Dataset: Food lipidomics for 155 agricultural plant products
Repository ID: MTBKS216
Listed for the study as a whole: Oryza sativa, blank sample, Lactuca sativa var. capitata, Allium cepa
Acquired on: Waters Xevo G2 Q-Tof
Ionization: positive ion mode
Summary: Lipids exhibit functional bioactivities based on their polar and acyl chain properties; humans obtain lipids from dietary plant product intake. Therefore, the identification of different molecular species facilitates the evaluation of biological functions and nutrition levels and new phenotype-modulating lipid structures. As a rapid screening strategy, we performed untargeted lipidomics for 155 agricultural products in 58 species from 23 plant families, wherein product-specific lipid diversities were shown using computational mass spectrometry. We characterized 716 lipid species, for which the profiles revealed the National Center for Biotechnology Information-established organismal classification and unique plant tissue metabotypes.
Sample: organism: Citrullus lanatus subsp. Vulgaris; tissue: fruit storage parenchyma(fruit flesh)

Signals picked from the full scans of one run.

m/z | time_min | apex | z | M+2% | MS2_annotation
959.570 | 3.53 | 6.6e3 | 1 | 28 |
954.612 | 3.54 | 2.5e4 | 1 | - |
724.491 | 3.54 | 1.7e3 | - | - |
996.653 | 3.54 | 1.3e3 | 1 | - |
850.541 | 3.55 | 1.8e4 | 1 | - |
833.515 | 3.55 | 1.2e4 | 1 | 17 |
573.487 | 3.55 | 9.4e3 | - | - |
377.284 | 3.57 | 1.1e3 | 1 | - |
876.550 | 3.60 | 2.6e3 | 1 | 18 |
859.528 | 3.60 | 1.3e3 | 1 | - |
876.559 | 3.61 | 2.4e3 | 1 | 19 |
778.536 | 3.64 | 5.0e4 | 1 | - | PC 36:6, C44H76NO8P [M+H]+
736.489 | 3.64 | 1.0e4 | 1 | - |
762.523 | 3.65 | 1.5e3 | 1 | - |
726.503 | 3.69 | 4.5e3 | 1 | - |
956.629 | 3.71 | 4.9e4 | 1 | 21 |
852.557 | 3.71 | 1.8e4 | 1 | 15 | PI 34:2, C43H79O13P [M+NH4]+
835.531 | 3.71 | 1.4e4 | - | - | C43H79O13P [M+H]+
575.502 | 3.71 | 1.2e4 | - | - |
961.585 | 3.71 | 8.0e3 | 1 | - |
340.358 | 3.71 | 3.4e3 | - | - |
754.535 | 3.74 | 8.4e3 | 1 | - |
551.423 | 3.74 | 1.6e3 | - | - |
837.526 | 3.74 | 1.4e3 | - | - |
549.403 | 3.76 | 1.5e3 | - | - |
792.559 | 3.78 | 4.1e4 | 1 | - |
714.548 | 3.78 | 2.2e4 | 1 | 6 |
696.539 | 3.78 | 7.2e3 | - | - |
613.482 | 3.78 | 4.6e3 | 1 | 21 |
834.599 | 3.78 | 4.2e3 | - | - |
833.588 | 3.78 | 2.6e3 | - | - |
807.564 | 3.78 | 1.4e3 | - | - |
552.498 | 3.78 | 1.3e3 | - | - |
797.516 | 3.80 | 3.9e3 | - | - |
780.551 | 3.83 | 1.5e5 | 1 | 14 | C44H78NO8P [M+H]+
738.505 | 3.83 | 3.1e4 | 1 | 11 | PE 36:5, C41H72NO8P [M+H]+
427.377 | 3.83 | 9.5e3 | - | - |
742.535 | 3.83 | 6.9e3 | 1 | - |
838.617 | 3.83 | 1.8e3 | - | - |
702.505 | 3.85 | 6.9e3 | 1 | - |
878.575 | 3.85 | 6.8e3 | - | - |
861.548 | 3.85 | 3.5e3 | 1 | - |
601.516 | 3.85 | 3.3e3 | - | - |
573.492 | 3.85 | 2.8e3 | 1 | - |
428.373 | 3.85 | 1.5e3 | - | - |
932.631 | 3.86 | 2.0e4 | 1 | - |
744.546 | 3.86 | 3.1e3 | - | - |
938.590 | 3.86 | 2.6e3 | - | - |
599.508 | 3.86 | 1.3e3 | - | - |
728.522 | 3.89 | 1.0e4 | 1 | - | C40H75NO8P+
769.558 | 3.89 | 2.5e3 | 1 | - |
718.540 | 3.89 | 1.5e3 | 1 | - |
958.649 | 3.92 | 4.3e4 | 1 | 21 |
716.567 | 3.92 | 3.4e4 | - | - | C40H77NO9 [M+H]+
855.578 | 3.92 | 7.0e3 | - | - |
963.605 | 3.92 | 6.0e3 | - | - |
612.476 | 3.92 | 4.9e3 | - | - |
768.564 | 3.92 | 4.5e3 | - | - |
670.522 | 3.92 | 1.2e3 | - | - |
553.441 | 3.95 | 5.3e3 | 1 | - |
552.504 | 3.97 | 2.2e3 | - | - |
756.554 | 3.99 | 2.0e5 | 1 | - | PC 34:3, C42H78NO8P [M+H]+
714.507 | 3.99 | 6.3e4 | 1 | 12 | PE 34:3, C39H72NO8P [M+H]+
794.578 | 3.99 | 6.2e4 | 1 | - |
615.498 | 3.99 | 7.2e3 | 1 | - |
836.590 | 3.99 | 2.5e3 | - | - |
814.607 | 3.99 | 2.4e3 | - | - |
1428.026 | 3.99 | 2.0e3 | - | - |
1492.056 | 3.99 | 1.2e3 | - | - |
766.561 | 4.02 | 1.2e4 | - | - | PG 34:1, C40H77O10P [M+NH4]+
577.518 | 4.02 | 1.2e4 | 1 | - |
744.556 | 4.02 | 1.1e4 | 1 | - |
880.590 | 4.02 | 5.9e3 | 1 | - |
863.564 | 4.02 | 5.7e3 | - | - |
702.505 | 4.02 | 5.0e3 | 1 | - |
687.499 | 4.02 | 2.0e3 | - | - |
782.570 | 4.05 | 3.6e5 | 1 | 14 |
740.523 | 4.05 | 6.5e4 | 1 | - | PE 36:4, C41H74NO8P [M+H]+
704.523 | 4.05 | 1.0e4 | - | - |
880.597 | 4.05 | 7.0e3 | 1 | - |
749.530 | 4.05 | 5.8e3 | - | - |
840.622 | 4.05 | 4.3e3 | 1 | - |
603.533 | 4.05 | 4.2e3 | - | - |
1469.073 | 4.05 | 3.7e3 | 1 | 65 |
575.502 | 4.05 | 3.5e3 | 1 | - |
1496.078 | 4.05 | 2.3e3 | 1 | 37 |
878.582 | 4.05 | 1.5e3 | - | - |
594.463 | 4.05 | 1.3e3 | 1 | - |
1565.157 | 4.05 | 1.2e3 | - | - |
730.537 | 4.09 | 7.9e3 | 1 | - |
594.476 | 4.09 | 1.2e3 | - | - |
571.449 | 4.13 | 2.3e4 | 1 | 6 |
570.441 | 4.13 | 2.3e4 | - | - |
732.553 | 4.13 | 1.0e4 | - | - |
690.500 | 4.13 | 2.1e3 | - | - |
734.571 | 4.13 | 1.9e3 | - | - |
720.550 | 4.13 | 1.7e3 | - | - |
629.491 | 4.13 | 1.2e3 | - | - |
721.542 | 4.13 | 1.1e3 | - | - |
961.667 | 4.16 | 1.3e4 | - | - |
569.435 | 4.16 | 7.1e3 | - | - |
965.619 | 4.16 | 4.7e3 | 1 | - |
770.570 | 4.18 | 1.1e4 | 1 | - |
758.568 | 4.21 | 3.5e5 | 1 | 13 | C42H80NO8P [M+H]+
716.521 | 4.21 | 1.4e5 | 1 | 12 |
1432.040 | 4.21 | 1.1e4 | - | - |
1474.091 | 4.21 | 7.4e3 | - | - |
617.515 | 4.21 | 5.8e3 | - | - |
816.622 | 4.21 | 4.5e3 | - | - |
1476.104 | 4.21 | 2.7e3 | - | - |
801.552 | 4.21 | 2.5e3 | - | - |
781.573 | 4.21 | 1.4e3 | - | - |
1517.142 | 4.21 | 1.3e3 | - | - |
796.591 | 4.25 | 5.4e4 | 1 | 14 |
784.583 | 4.28 | 3.5e5 | 1 | 14 | C42H84NNaO8P+
742.537 | 4.28 | 7.1e4 | 1 | 12 | PE 36:3, C41H76NO8P [M+H]+
746.569 | 4.28 | 2.1e4 | 1 | 15 |
706.537 | 4.28 | 1.7e4 | 1 | - | C38H77NO8P+
882.606 | 4.28 | 1.0e4 | - | - |
704.523 | 4.28 | 8.1e3 | - | - |
577.519 | 4.28 | 7.1e3 | - | - |
605.550 | 4.28 | 6.7e3 | - | - |
1473.098 | 4.28 | 4.6e3 | - | - |
689.508 | 4.28 | 3.2e3 | - | - |
1542.138 | 4.28 | 1.9e3 | - | - |
768.575 | 4.32 | 9.4e3 | - | - |
842.635 | 4.32 | 4.6e3 | - | - |
1500.105 | 4.32 | 2.8e3 | - | - |
941.620 | 4.32 | 2.3e3 | - | - |
580.535 | 4.32 | 2.2e3 | - | - |
1499.103 | 4.32 | 1.8e3 | - | - |
715.527 | 4.32 | 1.8e3 | - | - |
1526.115 | 4.32 | 1.3e3 | - | - |
732.553 | 4.36 | 1.1e4 | 1 | - |
630.507 | 4.36 | 7.6e3 | - | - |
852.609 | 4.36 | 2.7e3 | - | - |
722.556 | 4.36 | 1.9e3 | - | - |
806.570 | 4.36 | 1.6e3 | 1 | - |
551.429 | 4.38 | 2.8e3 | 1 | - |
568.424 | 4.38 | 1.9e3 | - | - |
772.582 | 4.40 | 2.2e4 | 1 | 16 | C43H83NO8P+
967.633 | 4.40 | 4.3e3 | 1 | - |
734.571 | 4.40 | 4.1e3 | 1 | - |
551.422 | 4.40 | 2.3e3 | - | - |
773.584 | 4.42 | 1.0e4 | 1 | - |
730.537 | 4.42 | 2.0e3 | - | - |
611.481 | 4.42 | 1.3e3 | - | - |
962.680 | 4.44 | 1.3e4 | 1 | 18 |
814.597 | 4.44 | 4.5e3 | 1 | - |
810.600 | 4.44 | 1.8e3 | 1 | - |
718.537 | 4.47 | 1.4e5 | 1 | 12 | PE 34:1, C39H76NO8P [M+H]+
798.607 | 4.47 | 4.2e4 | 1 | - |
818.635 | 4.47 | 5.0e3 | 1 | 14 |
619.529 | 4.47 | 3.1e3 | - | - |
1502.110 | 4.47 | 1.5e3 | - | - |
760.583 | 4.50 | 4.6e5 | 1 | 13 | C42H82NO8P [M+H]+
1520.164 | 4.50 | 5.6e3 | 1 | 31 |
1546.178 | 4.53 | 7.1e3 | - | - |
828.611 | 4.53 | 4.3e3 | - | - |
1504.131 | 4.53 | 4.0e3 | 1 | - |
786.598 | 4.56 | 4.3e5 | 1 | 14 | C44H85NO8P+
744.551 | 4.56 | 3.6e4 | 1 | 13 |
1572.192 | 4.56 | 5.7e3 | 1 | 49 |
844.648 | 4.59 | 5.2e3 | 1 | 16 |
553.438 | 4.59 | 3.4e3 | 1 | - |
1530.151 | 4.59 | 2.5e3 | - | - |
790.604 | 4.59 | 1.5e3 | - | - |
1532.148 | 4.59 | 1.2e3 | - | - |
570.442 | 4.62 | 5.4e3 | 1 | 20 |
844.657 | 4.62 | 4.8e3 | 1 | 17 |
632.524 | 4.64 | 9.0e3 | 1 | - |
808.582 | 4.64 | 3.4e3 | 1 | - |
615.492 | 4.64 | 1.6e3 | 1 | - |
809.578 | 4.64 | 1.5e3 | - | - |
813.617 | 4.66 | 1.2e3 | - | - |
779.564 | 4.67 | 1.9e3 | - | - |
756.552 | 4.67 | 1.5e3 | - | - |
774.603 | 4.70 | 1.5e4 | 1 | 16 |
734.567 | 4.70 | 2.9e3 | 1 | 9 |
732.555 | 4.70 | 2.8e3 | 1 | - |
964.696 | 4.72 | 6.2e3 | - | - |
812.613 | 4.72 | 2.5e3 | - | - |
814.605 | 4.74 | 1.6e3 | - | - |
800.623 | 4.76 | 4.4e4 | 1 | - |
828.648 | 4.76 | 2.4e3 | - | - |
339.289 | 4.76 | 2.1e3 | - | - |
841.650 | 4.76 | 2.0e3 | - | - |
622.546 | 4.76 | 1.9e3 | - | - |
802.593 | 4.76 | 1.4e3 | - | - |
805.578 | 4.78 | 7.4e3 | 1 | 16 |
842.665 | 4.78 | 4.4e3 | 1 | 38 |
821.557 | 4.78 | 1.2e3 | - | - |
608.524 | 4.81 | 7.0e3 | - | - |
814.649 | 4.81 | 1.5e3 | - | - |
816.652 | 4.83 | 2.8e3 | 1 | - |
568.424 | 4.83 | 1.2e3 | - | - |
596.598 | 4.84 | 3.9e3 | - | - |
775.592 | 4.86 | 1.6e3 | - | - |
634.539 | 4.88 | 2.7e4 | 1 | 13 |
676.583 | 4.88 | 4.3e3 | 1 | - |
